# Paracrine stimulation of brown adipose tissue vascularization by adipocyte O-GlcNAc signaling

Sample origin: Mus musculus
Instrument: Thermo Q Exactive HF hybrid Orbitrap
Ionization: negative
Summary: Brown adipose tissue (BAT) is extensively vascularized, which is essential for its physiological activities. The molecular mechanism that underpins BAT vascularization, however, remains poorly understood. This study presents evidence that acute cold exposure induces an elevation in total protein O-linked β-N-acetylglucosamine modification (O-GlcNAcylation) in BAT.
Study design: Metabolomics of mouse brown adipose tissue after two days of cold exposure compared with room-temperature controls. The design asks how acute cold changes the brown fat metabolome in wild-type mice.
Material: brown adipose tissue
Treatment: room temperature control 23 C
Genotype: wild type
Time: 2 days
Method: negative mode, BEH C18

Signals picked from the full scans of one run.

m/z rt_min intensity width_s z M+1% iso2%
464.1332 9.14 2.3e4 5 - - -
137.0357 9.14 2.2e4 301 - - -
380.1724 9.14 2.0e4 3 - - -
281.2122 9.14 1.7e4 6 - - -
509.1134 9.14 1.7e4 4 - - -
380.2207 9.14 1.3e4 3 - - -
341.1789 9.14 1.3e4 10 - - -
77.7934 9.15 2.7e5 2 - - -
369.1271 9.15 2.2e5 5 1 16 32
100.9336 9.15 2.2e5 91 - - -
623.3457 9.15 1.3e5 3 1 37 -
515.1301 9.15 1.3e5 5 1 22 -
183.0102 9.15 1.3e5 4 1 9 -
317.2118 9.15 1.1e5 3 1 19 -
199.1703 9.15 1.1e5 4 - - -
77.7942 9.15 7.5e4 4 - - -
713.3159 9.15 7.0e4 3 1 44 -
437.1144 9.15 5.2e4 5 1 22 41
78.0443 9.15 5.0e4 4 - - -
505.2563 9.15 4.6e4 3 - - -
583.1184 9.15 4.2e4 8 - - -
395.1298 9.15 3.9e4 5 - - -
183.0126 9.15 3.1e4 4 - - -
309.6570 9.15 2.7e4 4 - - -
312.6908 9.15 2.6e4 4 - - -
363.1822 9.15 2.4e4 4 - - -
423.1820 9.15 2.4e4 5 - - -
160.8421 9.15 2.3e4 3 - - -
130.9923 9.15 2.2e4 4 - - -
431.1174 9.15 2.2e4 4 - - -
703.2875 9.15 1.8e4 3 - - -
979.4865 9.15 1.7e4 2 - - -
94.7906 9.15 1.5e4 4 - - -
849.2926 9.15 1.4e4 3 - - -
78.0450 9.15 1.3e4 4 - - -
78.2924 9.15 1.2e4 4 - - -
249.9967 9.15 1.1e4 10 - - -
285.2433 9.16 8.5e4 3 - - -
463.1173 9.16 2.3e4 4 - - -
441.1263 9.16 2.0e4 4 - - -
162.8392 9.16 1.9e4 3 - - -
118.0510 9.16 1.8e4 99 - - -
134.8948 9.16 1.8e4 4 - - -
532.1200 9.16 1.4e4 8 - - -
573.0896 9.16 1.2e4 8 - - -
77.7935 9.17 2.5e5 5 - - -
345.2433 9.17 1.5e5 3 1 20 -
310.7972 9.17 5.5e4 4 - - -
330.2204 9.17 4.4e4 4 - - -
555.1238 9.17 2.3e4 6 - - -
431.1697 9.17 2.1e4 4 - - -
340.2491 9.17 2.0e4 4 - - -
324.1716 9.17 1.7e4 15 - - -
381.1130 9.18 1.5e5 3 1 27 -
237.1859 9.18 5.4e4 3 - - -
415.1199 9.18 2.3e4 3 - - -
144.9235 9.18 2.0e4 48 - - -
442.1385 9.18 1.8e4 3 - - -
569.2736 9.18 1.7e4 3 - - -
425.1488 9.18 1.5e4 5 - - -
361.1328 9.19 4.8e4 3 - - -
389.2308 9.19 4.3e4 2 - - -
407.1382 9.19 2.2e4 3 - - -
284.2231 9.19 2.0e4 2 - - -
117.0558 9.19 1.4e4 124 - - -
337.1995 9.20 2.3e5 3 1 16 -
354.1897 9.20 1.5e5 3 1 15 -
685.2632 9.20 5.0e4 3 - - -
405.1869 9.20 3.9e4 3 - - -
327.1706 9.20 2.6e4 3 - - -
753.2514 9.20 1.9e4 3 - - -
277.1224 9.20 1.8e4 3 - - -
305.1892 9.20 1.7e4 5 - - -
327.1637 9.20 1.2e4 5 - - -
353.2002 9.21 2.7e5 3 1 14 8
529.3307 9.21 7.8e4 3 1 28 -
593.2731 9.21 3.2e4 3 - - -
391.2520 9.21 1.6e4 12 - - -
319.2277 9.22 1.7e5 4 - - -
455.2411 9.22 5.5e4 3 - - -
560.2998 9.22 3.8e4 3 - - -
542.2512 9.22 2.9e4 3 - - -
481.2567 9.23 2.2e5 3 1 22 -
104.9539 9.23 3.2e4 10 - - -
496.3036 9.23 2.6e4 3 - - -
402.2318 9.24 5.4e4 2 - - -
356.9403 9.24 4.2e4 8 - - -
413.2478 9.24 2.8e4 3 - - -
529.2561 9.24 2.4e4 2 - - -
396.9328 9.24 1.3e4 8 - - -
129.9758 9.26 1.2e5 10 - - -
505.2565 9.26 1.2e5 3 1 28 -
180.9731 9.26 8.4e4 10 - - -
360.2213 9.26 6.1e4 3 - - -
238.9315 9.26 2.8e4 9 - - -
472.2467 9.26 2.5e4 3 - - -
255.1963 9.26 2.3e4 5 - - -
384.9353 9.26 2.3e4 10 - - -
424.9278 9.26 1.9e4 8 - - -
278.9239 9.26 1.9e4 9 - - -
393.2677 9.26 1.6e4 5 - - -
452.9224 9.26 1.2e4 8 - - -
232.9865 9.26 1.1e4 9 - - -
397.2264 9.27 2.0e5 3 1 19 -
257.2120 9.27 7.4e4 4 - - -
316.9478 9.27 7.0e4 10 - - -
288.9528 9.27 6.2e4 10 - - -
220.9654 9.27 5.9e4 10 - - -
593.1604 9.27 4.2e4 3 1 38 -
260.9578 9.27 2.2e4 9 - - -
306.9191 9.27 2.0e4 9 - - -
346.9116 9.27 1.2e4 8 - - -
536.2986 9.28 5.3e4 3 1 27 -
660.3165 9.28 4.3e4 3 1 32 -
220.1467 9.28 3.0e4 3 - - -
367.2442 9.28 2.8e4 19 1 22 34
328.9455 9.28 2.1e4 9 - - -
938.5371 9.28 1.5e4 14 1 52 -
305.2121 9.29 3.6e4 3 - - -
489.2134 9.29 3.5e4 3 - - -
506.2034 9.29 2.7e4 3 - - -
325.1935 9.29 1.8e4 4 - - -
718.2994 9.29 1.7e4 3 - - -
105.3083 9.29 1.4e4 3 - - -
742.2989 9.29 1.3e4 3 - - -
410.1617 9.30 8.8e4 4 - - -
383.1427 9.30 3.4e4 5 - - -
448.2468 9.30 2.3e4 3 - - -
378.2413 9.30 1.4e4 6 - - -
441.2525 9.31 1.3e5 3 1 19 -
323.2591 9.31 9.8e4 3 1 20 -
321.2434 9.31 8.4e4 4 1 23 -
454.2362 9.31 4.6e4 3 - - -
580.2871 9.31 4.2e4 3 - - -
343.2277 9.31 3.5e4 4 - - -
341.2121 9.31 1.4e4 3 - - -
494.2521 9.32 1.4e4 3 - - -
451.1301 9.32 1.4e4 4 - - -
337.1842 9.33 7.3e4 13 - - -
365.2697 9.33 3.5e4 4 - - -
225.1859 9.34 2.4e5 3 1 13 -
485.2786 9.34 5.0e4 3 - - -
424.2469 9.34 4.6e4 3 - - -
654.3049 9.34 4.3e4 3 - - -
361.1327 9.34 3.4e4 3 - - -
270.2152 9.34 3.1e4 3 - - -
644.2924 9.34 2.2e4 3 - - -
586.3152 9.35 2.8e5 3 1 29 -
687.2787 9.35 2.6e5 3 1 29 -
380.2054 9.35 2.0e5 3 1 18 -
311.2590 9.35 1.2e5 3 1 19 -
154.8245 9.35 1.1e5 3 - - -
555.3479 9.35 1.1e5 3 1 38 -
431.2025 9.35 9.6e4 3 - - -
294.8838 9.35 7.9e4 2 - - -
755.2676 9.35 7.3e4 3 - - -
152.9958 9.35 5.7e4 2 - - -
663.2776 9.35 4.3e4 3 - - -
499.1895 9.35 3.6e4 2 - - -
241.0118 9.35 3.0e4 3 - - -
154.8265 9.35 3.0e4 3 - - -
155.0752 9.35 2.8e4 3 - - -
677.2507 9.35 2.8e4 3 - - -
407.2911 9.35 2.5e4 2 - - -
333.2199 9.35 2.5e4 3 - - -
331.2044 9.36 2.6e5 2 1 21 38
73.8083 9.36 2.4e5 2 - - -
562.3155 9.36 1.8e5 5 - - -
599.4485 9.36 8.0e4 2 - - -
73.8089 9.36 7.5e4 2 - - -
590.2505 9.36 5.1e4 3 - - -
74.0591 9.36 4.8e4 2 - - -
697.3494 9.36 4.3e4 4 1 40 -
353.1862 9.36 4.1e4 2 - - -
367.2298 9.36 3.8e4 2 - - -
357.1894 9.36 3.5e4 3 - - -
295.5695 9.36 3.4e4 2 - - -
358.2233 9.36 2.7e4 2 - - -
683.3333 9.36 1.5e4 2 - - -
338.1878 9.36 1.4e4 12 - - -
301.1659 9.37 1.9e5 2 - - -
766.3007 9.37 9.3e4 4 1 38 -
337.1426 9.37 7.0e4 2 - - -
621.4207 9.37 6.7e4 2 - - -
566.2506 9.37 5.2e4 3 - - -
542.2490 9.37 3.9e4 3 - - -
348.1702 9.37 3.8e4 2 - - -
643.4029 9.37 2.7e4 2 - - -
382.6447 9.37 2.1e4 4 - - -
323.5695 9.37 2.1e4 4 - - -
326.8106 9.37 2.0e4 4 - - -
302.1652 9.37 1.9e4 2 - - -
529.3038 9.37 1.3e4 2 - - -
555.2733 9.38 1.9e5 3 1 30 -
474.2623 9.38 1.2e5 5 - - -
81.2982 9.38 8.4e4 4 - - -
660.3162 9.38 7.2e4 3 1 38 -
742.2989 9.38 4.1e4 3 - - -
628.3274 9.38 3.0e4 2 - - -
666.0602 9.38 2.2e4 6 - - -
649.3484 9.38 2.1e4 6 - - -
81.5491 9.38 1.7e4 4 - - -
377.1980 9.38 1.5e4 3 - - -
136.0405 9.38 1.3e4 449 - - -
410.1617 9.39 2.6e5 4 1 17 4
461.1589 9.39 2.4e5 4 1 22 -
673.3608 9.39 1.6e5 3 1 40 -
531.2719 9.39 1.2e5 3 1 30 -
183.0101 9.39 1.2e5 4 - - -
383.1427 9.39 1.1e5 4 1 19 33
651.3767 9.39 8.9e4 3 1 35 -
833.4669 9.39 5.8e4 2 - - -
81.5483 9.39 5.5e4 4 - - -
604.3257 9.39 3.9e4 2 - - -
325.5795 9.39 2.7e4 4 - - -
183.0125 9.39 2.7e4 4 - - -
451.1297 9.39 2.7e4 3 - - -
409.1454 9.39 2.6e4 3 - - -
636.3164 9.39 1.8e4 3 - - -
358.6448 9.39 1.8e4 2 - - -
477.1332 9.39 1.5e4 2 - - -
575.2604 9.40 8.6e4 2 1 34 -
126.8202 9.40 7.5e4 2 - - -
529.1456 9.40 7.4e4 3 1 24 -
718.2994 9.40 4.9e4 4 1 38 -
325.5848 9.40 4.2e4 4 - - -
741.3465 9.40 3.2e4 3 - - -
361.1664 9.40 2.9e4 2 - - -
597.1337 9.40 2.0e4 4 - - -
439.2016 9.40 1.6e4 2 - - -
519.1174 9.40 1.5e4 3 - - -
324.7869 9.41 6.7e4 4 - - -
378.2318 9.41 5.1e4 2 - - -
530.2875 9.41 2.2e4 2 - - -
341.2698 9.41 1.5e4 5 - - -
422.2909 9.41 1.3e4 5 - - -
345.2430 9.41 1.2e4 4 - - -
234.0394 9.41 1.2e4 54 - - -
434.2370 9.42 8.9e4 2 1 21 -
283.2276 9.42 7.8e4 4 - - -
341.1788 9.42 2.5e4 4 - - -
154.0511 9.42 1.3e4 12 - - -
643.2900 9.43 2.3e5 3 1 36 -
366.2650 9.43 8.2e4 3 - - -
755.2673 9.43 6.9e4 3 1 44 -
580.2867 9.43 6.6e4 2 - - -
654.3056 9.43 5.2e4 4 1 39 -
410.2370 9.43 4.9e4 3 - - -
945.4851 9.43 3.4e4 2 - - -
452.2782 9.43 3.4e4 3 - - -
823.2539 9.43 2.7e4 2 - - -
677.2507 9.43 2.5e4 2 - - -
154.8245 9.44 2.3e5 2 - - -
155.0753 9.44 7.0e4 2 - - -
154.8265 9.44 5.8e4 2 - - -
384.2755 9.44 3.2e4 3 - - -
233.1029 9.44 3.0e4 78 - - -
241.0117 9.44 2.6e4 2 - - -
284.2673 9.44 2.1e4 43 - - -
405.2678 9.44 1.7e4 11 - - -
105.0193 9.44 1.2e4 109 - - -
315.0485 9.44 1.2e4 2 - - -
590.2506 9.45 1.1e5 3 1 27 -
606.3039 9.45 4.5e4 5 - - -
658.2392 9.45 2.5e4 2 - - -
134.8948 9.45 2.5e4 9 - - -
469.2569 9.45 2.4e4 3 - - -
495.2726 9.45 2.4e4 3 - - -
424.2469 9.46 1.7e5 3 1 22 -
628.3273 9.46 9.2e4 3 - - -
582.2841 9.46 7.5e4 3 1 31 -
663.2775 9.46 5.5e4 3 - - -
148.8244 9.46 3.2e4 3 - - -
731.2660 9.46 1.2e4 3 - - -
127.0765 9.46 1.2e4 36 - - -
612.3172 9.48 1.4e5 3 1 30 -
566.2507 9.48 1.3e5 3 1 30 -
578.2893 9.48 8.2e4 4 1 38 -
645.3060 9.48 7.4e4 3 1 38 -
634.2388 9.48 5.0e4 4 1 25 -
124.5676 9.48 2.9e4 3 - - -
502.2935 9.48 1.4e4 3 - - -
610.3168 9.48 1.3e4 3 - - -
570.2844 9.49 1.2e5 3 - - -
542.2491 9.49 1.0e5 3 - - -
311.2591 9.49 9.9e4 3 1 18 -
552.2721 9.49 6.9e4 3 - - -
604.3256 9.49 6.5e4 3 - - -
630.3040 9.49 4.9e4 6 - - -
610.2386 9.49 3.8e4 3 - - -
554.2895 9.49 3.4e4 3 - - -
264.1603 9.49 3.0e4 9 - - -
402.2142 9.49 2.5e4 3 - - -
698.2923 9.49 1.6e4 4 - - -
575.2604 9.50 1.8e5 3 1 32 -
126.8202 9.50 1.2e5 3 - - -
643.2487 9.50 5.9e4 3 - - -
126.8217 9.50 3.0e4 2 - - -
826.5623 9.50 2.7e4 35 - - -
119.9470 9.50 1.5e4 6 - - -
531.3465 9.51 1.6e5 3 1 23 -
336.2544 9.51 6.5e4 3 - - -
343.1889 9.51 3.5e4 3 - - -
380.2806 9.51 3.1e4 3 - - -
399.2685 9.51 3.1e4 3 - - -
530.2882 9.51 3.0e4 3 - - -
299.2015 9.51 2.6e4 3 - - -
528.2725 9.51 2.3e4 3 - - -
582.3048 9.51 2.3e4 3 - - -
754.3217 9.51 2.2e4 3 - - -
345.2434 9.52 1.5e5 3 1 19 -
287.2014 9.52 7.1e4 3 1 19 -
146.9661 9.52 6.0e4 6 - - -
129.9759 9.52 5.0e4 7 - - -
180.9731 9.52 4.4e4 6 - - -
424.1773 9.52 2.5e4 4 - - -
896.5663 9.52 2.5e4 5 1 47 -
475.1744 9.52 2.3e4 5 - - -
670.3365 9.52 2.2e4 4 - - -
174.0020 9.52 1.6e4 7 - - -
104.9539 9.52 1.4e4 5 - - -
339.2149 9.53 1.9e5 3 - - -
356.2054 9.53 7.6e4 3 - - -
566.2892 9.53 6.7e4 5 1 32 -
248.9603 9.53 5.4e4 6 - - -
239.0595 9.53 5.4e4 3 - - -
325.2747 9.53 5.3e4 5 1 22 -
404.2475 9.53 4.1e4 3 - - -
870.5513 9.53 3.9e4 8 1 52 -
102.9568 9.53 3.7e4 6 - - -
288.9527 9.53 2.3e4 5 - - -
220.9654 9.53 1.7e4 5 - - -
171.0776 9.53 1.7e4 116 - - -
263.2014 9.53 1.6e4 5 - - -
938.5364 9.53 1.5e4 5 - - -
546.2828 9.54 1.5e5 3 1 30 -
395.2439 9.54 1.3e5 3 - - -
313.2495 9.54 5.0e4 4 - - -
345.2105 9.54 4.5e4 3 - - -
542.2880 9.54 3.2e4 3 - - -
481.2359 9.54 2.5e4 3 - - -
534.2618 9.54 1.9e4 2 - - -
548.2992 9.54 1.4e4 3 - - -
606.3024 9.55 1.7e5 3 1 27 -
313.2747 9.55 6.6e4 3 - - -
435.2516 9.55 5.2e4 3 1 29 -
674.2924 9.55 4.4e4 3 - - -
528.2856 9.55 3.4e4 3 - - -
157.0119 9.55 3.3e4 6 - - -
179.0350 9.55 3.0e4 103 - - -
134.5809 9.55 2.5e4 3 - - -
321.2435 9.56 2.0e5 3 1 20 -
533.2878 9.56 1.7e5 3 - - -
645.3056 9.56 1.5e5 3 1 33 -
319.1890 9.56 1.5e5 3 - - -
608.3203 9.56 1.2e5 3 - - -
478.2935 9.56 4.6e4 4 1 24 -
518.2876 9.56 4.4e4 3 - - -
526.3139 9.56 3.9e4 3 - - -
236.1052 9.56 1.6e4 11 - - -
518.2493 9.57 1.7e5 3 1 24 -
350.2700 9.57 1.3e5 3 - - -
680.3206 9.57 9.1e4 3 - - -
112.5675 9.57 5.5e4 3 - - -
433.2357 9.57 5.3e4 3 - - -
369.2433 9.57 3.8e4 3 - - -
586.2380 9.57 3.8e4 2 - - -
712.3489 9.57 2.3e4 3 - - -
886.5566 9.57 1.6e4 16 - - -
407.1873 9.58 1.6e5 3 1 22 -
603.3202 9.58 7.0e4 3 - - -
626.3114 9.58 2.1e4 3 - - -
557.2895 9.59 8.6e4 3 1 40 -
76.2611 9.59 8.3e4 2 - - -
183.0100 9.59 4.5e4 4 - - -
596.3003 9.59 3.6e4 4 - - -
864.4893 9.59 3.6e4 7 1 62 -
84.8023 9.59 3.5e4 5 - - -
579.3215 9.59 3.4e4 3 - - -
171.5850 9.59 2.5e4 2 - - -
378.2415 9.59 1.2e4 4 - - -
131.0716 9.60 2.4e5 3 - - -
84.8014 9.60 1.2e5 4 - - -
433.2594 9.60 1.1e5 3 1 31 -
342.2648 9.60 9.7e4 2 - - -
858.5364 9.60 8.5e4 3 1 51 -
131.3224 9.60 5.9e4 3 - - -
1043.6121 9.60 5.8e4 4 1 73 -
610.3158 9.60 5.0e4 3 - - -
554.3018 9.60 4.3e4 4 1 47 -
338.7774 9.60 3.2e4 4 - - -
393.3123 9.60 3.0e4 3 - - -
242.0797 9.60 2.5e4 3 - - -
85.0523 9.60 2.3e4 4 - - -
131.3240 9.60 2.1e4 2 - - -
141.0848 9.61 2.7e5 3 - - -
125.0716 9.61 1.4e5 3 - - -
485.2676 9.61 9.5e4 2 - - -
303.2328 9.61 8.4e4 4 1 30 -
563.4253 9.61 7.3e4 4 - - -
